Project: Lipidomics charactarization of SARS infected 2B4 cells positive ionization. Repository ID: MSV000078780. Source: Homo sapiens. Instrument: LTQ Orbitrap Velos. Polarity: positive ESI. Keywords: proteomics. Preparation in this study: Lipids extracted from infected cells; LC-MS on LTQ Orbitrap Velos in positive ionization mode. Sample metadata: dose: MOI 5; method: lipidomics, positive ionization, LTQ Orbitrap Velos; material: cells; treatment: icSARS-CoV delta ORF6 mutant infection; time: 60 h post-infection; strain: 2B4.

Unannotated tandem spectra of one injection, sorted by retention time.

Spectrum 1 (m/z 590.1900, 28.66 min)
strong (>30%): 573.3644 572.6356
medium (5-30%): 571.4767 449.3768 530.4460 531.4841 307.2497 533.5347 265.2840 555.3820 534.3922 251.1697
weak (<5%): 303.2227 313.3215 442.4022 554.4381 553.4546 560.4722 135.0374 289.2133 520.3478 516.4157 314.3159 191.1247 291.2144 544.4470 529.4058 515.4670

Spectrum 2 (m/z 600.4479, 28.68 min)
strong (>30%): 313.2163 314.2529 544.3469
medium (5-30%): 582.3184 583.3812 269.1656 543.3804 270.1671
weak (<5%): 203.0788 488.3872 499.4269 263.1785 387.3841 343.3059 368.2684 453.3767 526.3187 204.1735 298.3102 591.1936 288.2287 271.1489 187.1158 311.3376 344.2493 257.2071 436.3958 287.2486

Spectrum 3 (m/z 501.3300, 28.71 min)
strong (>30%): 445.2749 191.1416
medium (5-30%): 444.2708 389.2120 388.2085 427.2366
weak (<5%): 401.1742 255.1124 463.2913 465.2885 371.1727 483.3001 199.0501 333.1475 443.2675 471.3708 332.1481 185.8258 325.0396 332.1071

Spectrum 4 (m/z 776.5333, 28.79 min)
strong (>30%): 591.5257
medium (5-30%): 758.5538 577.5280 184.0000
weak (<5%): 592.1592 419.3330 759.4695

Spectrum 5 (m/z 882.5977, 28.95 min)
strong (>30%): 864.5126 622.4913
medium (5-30%): 627.6321 572.4125 623.5875 795.4929 865.5199 822.6184 184.0471 847.5842 607.5460 621.6546 544.4256 600.5458 283.0967 767.6778 823.4023 683.6083 526.1612 287.0529 874.2878 697.5204 741.5657 579.5396 836.5916 796.5096
weak (<5%): 608.5444 535.2480

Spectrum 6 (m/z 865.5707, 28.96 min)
strong (>30%): 680.5848 847.6091
medium (5-30%): 605.5265 679.4926 654.5157 848.6926 819.5627
weak (<5%): 183.9749 821.7300 583.4073 830.4761 829.5923 491.5303 836.7998 606.6335 822.6352 856.2564 805.4800 652.6895 505.4052 481.1699 509.2908 607.5991 522.3646 802.6779 411.3331 806.5547 474.3171

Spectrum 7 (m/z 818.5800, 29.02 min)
strong (>30%): 800.6102 633.5916 784.6113
medium (5-30%): 184.0095 632.5986 631.5959
weak (<5%): 676.4369 801.5884 799.9588 634.3256 782.5878 607.5883 783.5919 547.5056 703.5513 605.6432

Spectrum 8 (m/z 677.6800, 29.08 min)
strong (>30%): 339.3412 340.2258 338.3085
medium (5-30%): 184.0133 321.2694 621.3881 660.4361
weak (<5%): 580.2381 552.2656 538.1494 594.2076 185.0162 322.2763 566.2217 303.2483 608.2696 524.1627 622.3533 617.5071 659.5389 323.3170 340.8339 496.2229 510.2261 603.3438 304.3610 661.5386 482.1057

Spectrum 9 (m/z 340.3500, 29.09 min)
strong (>30%): 322.2932 304.2920
medium (5-30%): 323.2841 305.2796
weak (<5%): 269.2447 255.2211 283.2541 241.1935 213.1693 227.1765 97.1075 199.1548 303.3142 226.1840 185.1258 184.1278 198.1447 212.1569 164.1176 240.2072 149.0808 150.0929 111.0944 128.0629 170.1099 135.0567 178.1345 95.0901

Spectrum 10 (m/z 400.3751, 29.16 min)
strong (>30%): 298.2794 129.0377
medium (5-30%): 382.3130 270.2401
weak (<5%): 299.2199 383.3410 300.2311 157.1931 344.2112 311.3007 354.2782 345.2034 116.1253

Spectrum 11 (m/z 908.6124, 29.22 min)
strong (>30%): 648.5389 890.6253
medium (5-30%): 891.6915 282.9533 647.5972 873.7308 650.5769 626.5438 255.2224 666.6002 628.5061 227.1794 723.7220 287.0115 591.6803 552.2722 897.6735
weak (<5%): 327.2045 821.5627 646.9775 823.7309 872.5579 625.4626 761.4432 819.8429 629.5506 667.4267 607.4238

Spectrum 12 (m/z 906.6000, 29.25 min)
strong (>30%): 888.6938 646.5853
medium (5-30%): 889.6686 605.6384 282.9875 877.5136 721.5726 184.0480 624.3328 850.5454 834.4622 538.5721 846.6024 832.9716 870.9540 622.4974 621.6052 867.3988 314.3054 848.5938 860.7078 847.5982 606.6703 901.9247 862.5307 819.4949 270.2831 543.2219

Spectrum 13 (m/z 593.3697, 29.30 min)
strong (>30%): 537.3239 575.5360 547.3813
medium (5-30%): 584.8615 536.4991 519.3311 576.4487 557.5244 459.3007 267.2062 183.9989 585.5535 266.2835 253.2881 574.5526 254.2185 265.2574
weak (<5%): 235.2483 298.3511 538.3390 332.3780 445.4005 305.2535 321.2617 533.4088 518.5512 534.5940 452.4520

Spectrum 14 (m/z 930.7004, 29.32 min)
strong (>30%): 912.6498 913.8315
medium (5-30%): 638.4604 286.9013 670.6061 637.7156 894.6279 769.7131 828.0801 900.6205 298.9599 886.5930 874.4443 538.4128 842.5364 631.7313 852.8665 629.5601 878.8712 862.5470 654.9996 259.1481 757.6237 688.3773 839.7181 915.1236 921.1470 890.6714

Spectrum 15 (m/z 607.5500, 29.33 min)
strong (>30%): 266.2209 265.2115 267.2170 551.3725 268.2334
medium (5-30%): 589.4911 532.5262 322.2537 248.1865 247.1993 321.2494 533.5152 249.2076 323.2884 135.0381 342.2672 269.2118 550.6916 151.0696 250.2343 149.0873 137.0734 341.2865 163.0933 165.1001 153.1133
weak (<5%): 590.4882

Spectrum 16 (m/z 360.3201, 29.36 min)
strong (>30%): 360.3200
medium (5-30%): 304.1345 342.2227 343.3362 305.1858
weak (<5%): 177.1859 315.2513 164.1461 330.2439 268.2814 345.2530 232.2867 350.9474 122.1292 248.1901 302.9578 286.1371 214.1992 332.3579 316.2848 211.1080 259.1661 135.1737 212.2154 238.1097 234.2890 222.1109 224.1966

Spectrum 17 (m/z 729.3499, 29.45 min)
strong (>30%): 339.9872
medium (5-30%): 678.3433 650.2756 293.2610 636.2890 279.2462 694.3424 538.1639 552.1816
weak (<5%): 524.1187 510.1351 566.1973 622.2767 275.2371 711.6339 337.2778 265.2145 496.1033 482.1586 580.2171 594.3727 319.2669 277.2101 227.1678 608.2092 261.2224 468.0664 295.2563

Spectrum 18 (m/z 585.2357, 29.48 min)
strong (>30%): 568.1606
medium (5-30%): 211.1648 339.9776
weak (<5%): 529.3374 566.7867

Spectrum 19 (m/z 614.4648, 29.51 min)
strong (>30%): 597.3495 596.2912 327.2545 558.3893
medium (5-30%): 328.2647 579.4689 481.2828 269.2511 502.2119 275.1248 358.2570 203.1749 513.3587 270.2875 527.3619 473.3209
weak (<5%): 554.4288 557.4588 310.3712 540.3498 606.1688 376.3006 584.4427 415.2859 453.3681 516.4692 259.2770 545.5146

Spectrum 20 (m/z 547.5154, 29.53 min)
strong (>30%): 210.1282 530.5068 227.1776
medium (5-30%): 210.7648 529.4880
weak (<5%): 512.5076 505.3168 531.1854 209.2322 513.4942

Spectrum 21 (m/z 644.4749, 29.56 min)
strong (>30%): 132.0490 626.4957
medium (5-30%): 627.4379 359.2795 355.2728 341.3011 625.5000 285.1744 360.3130 191.1390 342.3219 609.4198 356.3755 589.4759
weak (<5%): 588.4338 585.4730 608.5316 569.5477 303.2684 133.0383 570.6205 267.3059 500.4532 184.0315 179.0916 304.2616 201.1590 546.4708

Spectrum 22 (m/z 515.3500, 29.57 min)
strong (>30%): 458.3078 459.2531
medium (5-30%): 457.3665
weak (<5%): 459.9554

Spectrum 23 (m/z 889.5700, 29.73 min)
strong (>30%): 629.5502 871.6243 282.9779
medium (5-30%): 628.6503 505.2346 627.5479 607.6568 284.0202 704.6554 872.5608 285.0643 860.6568 647.6218 605.5377
weak (<5%): 845.7574 853.7866 881.5019 854.6428 817.6061 341.3508 843.5095 606.5991 802.6544 829.7361 536.4547 511.4341 590.5433 637.3821

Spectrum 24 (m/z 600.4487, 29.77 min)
strong (>30%): 313.2277 314.3140 582.3776 583.4018
medium (5-30%): 513.4028 544.3690 270.2316 269.2518 341.2189 572.3903 591.4053
weak (<5%): 339.9751 526.4152 203.2275 271.3242 258.9919 368.4027 543.3990 300.7701 493.4030 263.2067 510.4354 415.3251 564.7565 204.2514 325.2696 326.3229 184.1314

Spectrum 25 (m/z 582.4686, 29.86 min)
strong (>30%): 582.4688 372.2874
medium (5-30%): 373.2803 298.2560 564.4620 316.3030
weak (<5%): 565.4418 526.2842 299.2511 456.2912 374.2136 354.3678 342.3654 527.2813 311.1933 317.3225 538.4966 546.4279

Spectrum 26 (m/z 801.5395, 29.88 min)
strong (>30%): 219.1533 784.5269
medium (5-30%): 783.6472 184.0224 728.3739 616.5920 581.4431 203.1074 621.4719 580.4090 782.6539
weak (<5%): 560.1253 620.4431 765.6375 185.0959 615.8515 672.4496 482.4822 465.4047 464.3745 607.5145 606.4376

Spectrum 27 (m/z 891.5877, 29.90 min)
strong (>30%): 706.6022 873.5894 631.6497
medium (5-30%): 539.4091 874.5766 705.7337 847.6561 505.2372 855.6683 862.5684 832.6060 790.4985 507.3325 831.5287 609.5149 845.6441 856.4384 695.6742 880.7376 760.6284 477.6959 607.3505
weak (<5%): 605.5781 608.5492 724.5768 863.6003 538.4501 819.5264

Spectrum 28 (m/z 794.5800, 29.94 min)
strong (>30%): 184.0007 609.5729 776.5516 607.5753 608.5936
medium (5-30%): 523.4771 549.4840 521.4447 653.5829 408.3322 777.5955 436.3740 606.6052 495.4355 390.3506 760.6411 759.5525 654.5483 551.5840
weak (<5%): 735.5043 185.0673 535.5888 418.3318 758.7487 457.2466 528.3623 577.5690 387.2790

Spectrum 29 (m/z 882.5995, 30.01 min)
strong (>30%): 864.5455 622.5552
medium (5-30%): 623.5674 865.6413 683.6263 283.0168 795.6012 184.0457 627.5987 621.5309 822.6094 847.5327 846.5065 697.4048 544.3841 741.5924 600.4958 836.6346 824.6573 823.7819 871.1473 640.6153 558.7784 286.8836
weak (<5%): 767.5896 625.5493 784.6589 522.3993

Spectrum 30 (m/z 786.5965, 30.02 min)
strong (>30%): 183.9885 768.5776
medium (5-30%): 601.5317 522.3604 632.5798 769.4696 645.5465
weak (<5%): 504.3056 520.3307 750.5828 751.5718 629.5526 475.3783 476.2714 649.5889 627.5865 339.3253

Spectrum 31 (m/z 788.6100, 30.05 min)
strong (>30%): 603.5266
medium (5-30%): 770.6027 184.0051
weak (<5%): 604.2505 647.5347

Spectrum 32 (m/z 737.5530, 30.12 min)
strong (>30%): 184.0345 719.5393
medium (5-30%): 185.0000 263.2816 720.4319 497.3624 475.3073 601.6251 681.4877 639.4976 552.5978 701.5216 455.3008 702.6316 661.4191 596.5673 319.3168 583.5522 691.5760
weak (<5%): 483.4271 496.4526 578.5715 185.9957 625.6044 339.3022 245.2367 301.3314 603.5729

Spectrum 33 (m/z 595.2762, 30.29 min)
strong (>30%): 578.3257 577.7242 539.3065
medium (5-30%): 239.1718 321.9337 576.6306 509.4221
weak (<5%): 183.9992 510.3892 483.3465 298.3019 559.5629 586.3087 461.4279 579.1542 549.5100 339.2448 535.6042 299.2549 408.6503 521.5472 534.6797 520.7783 538.4392 340.3242 271.3090 502.1164 587.0464

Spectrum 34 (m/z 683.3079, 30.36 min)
strong (>30%): 666.3104 624.4743 665.4459
medium (5-30%): 549.4175 627.4283 309.2794 548.5346 365.3089 364.2652 595.0020 503.5709
weak (<5%): 585.5065 653.4108 264.2278 397.4552 395.4365 647.6177 521.5787 291.2845 625.6394 319.2717 674.1659 596.3062 343.3280 591.5412 623.5380 667.0231 443.2142

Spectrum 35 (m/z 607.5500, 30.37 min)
strong (>30%): 298.2500 607.5424 551.3047
medium (5-30%): 590.4462 266.2093 265.1862 267.2085 268.2136 589.4765 337.1756
weak (<5%): 515.3300 495.2193 532.5284 342.2897 322.2223 533.5432 248.1821 249.2350 247.1890 552.4454 321.2517 281.1630 343.2892 269.2650 323.2182 135.0621 341.3258 299.2526

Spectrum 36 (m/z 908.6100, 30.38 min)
strong (>30%): 648.6039 890.6980
medium (5-30%): 647.5804 650.6760 282.9899 891.6192 626.6835 879.6942 649.6824
weak (<5%): 283.9829 627.6859 628.6531 873.6962 848.5823 605.6547 872.7172 666.7231 835.7673 760.9817 523.3545 607.6510 625.5383 748.8002 767.7509 802.5739 765.6214 836.7396 287.8693

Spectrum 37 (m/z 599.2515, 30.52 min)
strong (>30%): 582.1332
medium (5-30%): 225.1597 313.2356 339.9616
weak (<5%): 582.8271 543.3908 580.3312 269.1679 203.1418

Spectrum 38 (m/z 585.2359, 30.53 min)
strong (>30%): 568.1371
medium (5-30%): 211.1465 339.9874 566.6146 529.3794
weak (<5%): 298.2511 297.1979 528.3885 269.2611

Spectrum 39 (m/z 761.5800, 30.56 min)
strong (>30%): 184.0423
medium (5-30%): 607.6032 185.0295 743.6169 576.5469 506.4506
weak (<5%): 507.4373 606.6366 744.6413 605.6501 475.3802 497.4219 620.6336 523.4469 608.2263 339.2157

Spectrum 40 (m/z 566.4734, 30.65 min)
strong (>30%): 548.4843 298.2853
medium (5-30%): 316.2935 295.1491 530.3465 549.4626 528.3531 356.2239
weak (<5%): 510.3335 440.3251 492.3624 270.2890

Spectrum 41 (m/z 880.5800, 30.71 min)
strong (>30%): 862.5214 621.5014 681.6295
medium (5-30%): 863.6508 605.5582 793.4938 695.5947 283.0286 183.9979 777.4367 607.6595 845.7151 287.0780 599.5919 821.7239 606.5588 579.4907 820.7892 620.4389 749.6174 623.5972 794.5613
weak (<5%): 740.5780 782.6379 806.6176 834.5367 844.6279 779.6615

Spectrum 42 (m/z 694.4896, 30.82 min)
strong (>30%): 607.4059
medium (5-30%): 337.2880 676.5026 184.0090 638.4703 319.3273 677.5798 514.4290 532.5612
weak (<5%): 355.3612 185.0963 309.2762 426.2149 582.2639 659.4868 648.8157 553.3251 311.3435 301.2949 608.2218 516.4326 637.4218 634.3962 481.4161 580.4125 650.5737 560.3687 538.4211

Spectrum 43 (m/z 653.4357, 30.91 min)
strong (>30%): 635.3793 533.3285 597.2878
medium (5-30%): 515.3143 517.3340 341.2837 369.2198 367.2632 259.0713 199.0349 251.0824 342.3319 171.0955 636.2642 365.2374 277.0368 625.4410 213.1018 229.0774 169.0320
weak (<5%): 383.2220 267.1978 173.0106 239.1662 185.0515 598.3016 295.1277 279.0632

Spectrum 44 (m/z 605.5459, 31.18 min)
strong (>30%): 265.2075 267.2183
medium (5-30%): 247.1893 321.2385 531.5015 341.2740 249.1852 135.0476 549.3914 151.0618 588.3862 149.0680
weak (<5%): 137.0606 165.1879 266.2483 163.0668 323.2599 153.0682 587.5308 303.2381 179.1347 325.3770 285.2601 177.0462 193.1418 303.9813 191.0988 167.1184

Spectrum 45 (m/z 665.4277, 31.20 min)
strong (>30%): 647.4582 609.3444
medium (5-30%): 591.3936
weak (<5%): 443.2709 499.3478 553.3204 610.0338 648.6789 184.0062

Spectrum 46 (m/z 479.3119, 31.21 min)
strong (>30%): 367.1870 423.1681 367.1052
medium (5-30%): 349.1762
weak (<5%): 423.2572 95.0850 267.1707 184.0717 248.0731 461.3487 116.0272 330.1290 235.1358 373.9529 151.9012

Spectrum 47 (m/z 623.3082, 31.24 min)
strong (>30%): 606.2015 567.3187 267.2191
medium (5-30%): 321.9849 511.2665
weak (<5%): 356.9769 249.2036 567.9448 604.6746 606.8666 339.2740 184.0257

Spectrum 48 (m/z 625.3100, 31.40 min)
strong (>30%): 608.2224 339.2969 267.2486
medium (5-30%): 569.3330 341.3063 324.0016 269.2270 268.2570 321.9868 606.8207 568.3502
weak (<5%): 322.9886 249.2430 517.5003 513.3240 515.4841 203.2553 393.3362 533.4141 251.2712 369.3274

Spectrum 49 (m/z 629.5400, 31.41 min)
strong (>30%): 341.2864 342.2801
medium (5-30%): 345.2584 343.2868 271.2067 289.2183 611.3647
weak (<5%): 267.2341 203.1328 555.5179 269.1942 163.0789 327.2532 573.6261 270.1835 201.1031 612.3850 339.3305 189.1231 175.0608 145.0371 205.1356 173.0589 395.3871 215.1476 161.0782 159.0287 344.2450

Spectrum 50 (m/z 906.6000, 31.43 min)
strong (>30%): 888.7386 646.4763 889.7650
medium (5-30%): 184.0523 645.6290 624.6239 721.7327 847.8573 282.9938 819.6170 606.6175 870.6019 877.5253 622.3470 605.6590 607.4936 846.7233 850.7097 568.5300 808.8235
weak (<5%): 632.4145 791.5437 765.5235 871.6629 682.4492 633.5731 788.7051 536.3585

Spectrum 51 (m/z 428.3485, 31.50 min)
strong (>30%): 354.9909 298.9893 288.2578 410.3672 411.3102 428.3453
medium (5-30%): 340.9790 311.2646 318.8441 372.3143 242.9901 316.2737 270.2139 309.3307
weak (<5%): 409.4316 185.1662 400.3327 392.4470 123.1504 371.2782 234.1548 269.0482 373.2455 286.2428 382.2794 285.2018 141.1478 203.1035
